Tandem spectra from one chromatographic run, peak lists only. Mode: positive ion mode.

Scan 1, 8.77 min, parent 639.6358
250.2544 : 3, 251.2570 : 5, 252.2596 : 6, 253.2720 : 2, 264.2691 : 13, 265.2733 : 15, 266.2750 : 9, 267.2753 : 2, 267.2845 : 2, 282.2827 : 1, 283.2802 : 3, 284.2871 : 2, 603.5863 : 2, 603.6240 : 7, 604.5380 : 10, 619.6231 : 8, 620.6194 : 4, 621.6263 : 100, 622.2913 : 1, 622.3280 : 2, 622.6346 : 1, 639.6432 : 31

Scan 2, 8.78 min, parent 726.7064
59.0639 : 8, 165.0836 : 2, 165.0980 : 8, 369.3658 : 12, 370.3623 : 3, 453.3326 : 5, 453.3672 : 3, 467.3895 : 2, 495.4334 : 8, 523.4676 : 17, 523.4938 : 5, 579.5497 : 8, 611.5281 : 23, 667.4884 : 11, 678.4775 : 7, 685.4193 : 15, 685.4448 : 9, 708.6751 : 4, 709.5170 : 4, 709.6067 : 14, 709.6316 : 6, 726.7047 : 100

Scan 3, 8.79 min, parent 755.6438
59.0612 : 6, 59.0686 : 2, 295.2031 : 1, 313.2874 : 1, 323.2223 : 12, 385.2241 : 2, 454.3414 : 2, 482.4003 : 3, 635.4790 : 6, 635.5146 : 5, 673.6190 : 2, 673.6703 : 2, 695.4824 : 11, 695.5150 : 25, 738.5499 : 1, 738.6841 : 1, 755.6467 : 100

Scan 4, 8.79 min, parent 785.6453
59.0631 : 1, 124.9988 : 1, 184.0735 : 40, 185.0826 : 5, 267.2681 : 2, 310.3183 : 2, 341.3082 : 9, 359.3143 : 9, 363.2986 : 2, 427.2540 : 9, 470.3936 : 1, 483.3896 : 1, 511.4451 : 1, 512.3965 : 2, 681.5875 : 3, 681.6086 : 1, 703.5536 : 3, 725.5650 : 2, 726.5179 : 3, 726.5557 : 1, 768.6364 : 1, 785.6403 : 100

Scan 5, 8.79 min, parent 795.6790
59.0664 : 5, 418.3353 : 6, 419.3441 : 4, 432.3498 : 3, 437.3456 : 5, 496.4101 : 7, 522.4157 : 6, 537.4858 : 3, 606.5394 : 4, 658.6121 : 4, 700.2706 : 7, 734.5798 : 6, 735.4981 : 4, 735.5481 : 16, 735.6048 : 100, 736.5445 : 4, 736.5908 : 6, 736.6545 : 5, 737.5012 : 8, 778.5578 : 4, 780.5458 : 3, 795.6818 : 86

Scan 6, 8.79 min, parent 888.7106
59.0629 : 9, 195.0353 : 29, 253.0886 : 100, 658.6066 : 3, 658.6404 : 3, 694.6486 : 4, 694.6933 : 7, 694.7188 : 4, 747.6196 : 4, 782.6448 : 3, 806.5439 : 9, 828.4624 : 6, 828.5332 : 4, 829.5338 : 3, 829.6125 : 8, 829.6496 : 4, 830.5767 : 5, 830.6247 : 4, 830.6537 : 4, 830.7043 : 32, 853.7165 : 10, 853.7598 : 3

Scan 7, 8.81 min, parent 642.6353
267.2696 : 1, 285.2798 : 1, 341.3053 : 93, 607.5653 : 100, 625.5783 : 5

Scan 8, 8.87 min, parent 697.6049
59.0628 : 29, 73.0805 : 5, 100.1140 : 5, 293.2161 : 8, 294.2119 : 10, 311.2292 : 16, 312.2300 : 7, 369.3474 : 23, 369.3675 : 14, 370.3546 : 39, 370.3770 : 34, 580.5609 : 12, 581.5542 : 6, 582.5129 : 6, 582.5286 : 12, 582.5565 : 43, 637.5875 : 6, 679.5856 : 14, 679.6992 : 6, 680.4794 : 13, 680.5917 : 3, 697.5971 : 100

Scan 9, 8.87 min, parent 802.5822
178.9978 : 2, 184.0733 : 21, 185.0728 : 2, 195.0356 : 2, 247.0741 : 3, 267.2692 : 11, 285.2771 : 3, 341.3057 : 57, 359.3156 : 79, 427.2515 : 100, 483.3829 : 12, 483.4121 : 3, 547.4807 : 2, 571.4553 : 4, 571.4832 : 5, 575.4995 : 4, 599.4985 : 3, 607.5626 : 3, 608.5645 : 2, 785.5416 : 8, 785.5726 : 4, 785.6072 : 3

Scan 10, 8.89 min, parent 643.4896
95.0871 : 2, 123.1179 : 2, 267.2686 : 6, 268.2717 : 5, 285.2794 : 2, 286.2824 : 2, 341.3036 : 53, 342.3073 : 52, 606.6226 : 7, 607.5623 : 27, 608.5634 : 100, 609.6039 : 12, 609.6321 : 5, 609.8305 : 2, 609.8808 : 2, 609.9685 : 10, 610.0143 : 5, 610.1803 : 18, 610.3719 : 16, 610.5594 : 11, 610.7415 : 3, 626.5759 : 7

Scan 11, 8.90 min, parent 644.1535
267.2681 : 2, 268.2718 : 2, 341.3051 : 31, 342.3090 : 39, 343.3113 : 8, 606.6210 : 2, 607.5640 : 6, 608.5657 : 100, 609.5705 : 74, 626.5776 : 3, 627.5776 : 2

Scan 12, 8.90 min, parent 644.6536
267.2681 : 2, 268.2723 : 2, 269.2743 : 1, 341.3048 : 21, 342.3085 : 35, 343.3115 : 27, 607.5657 : 11, 608.5674 : 11, 609.5679 : 100, 610.6080 : 4, 610.8370 : 2, 610.9756 : 3, 611.1880 : 9, 611.3804 : 3, 611.5632 : 3, 627.5809 : 5

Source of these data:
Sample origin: Homo sapiens
Study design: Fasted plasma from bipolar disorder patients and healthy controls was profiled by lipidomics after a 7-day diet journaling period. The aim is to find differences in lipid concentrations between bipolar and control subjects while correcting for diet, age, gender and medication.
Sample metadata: clinical group: bipolar disorder (type I); material: fasted plasma; method: positive mode QTOF
Project: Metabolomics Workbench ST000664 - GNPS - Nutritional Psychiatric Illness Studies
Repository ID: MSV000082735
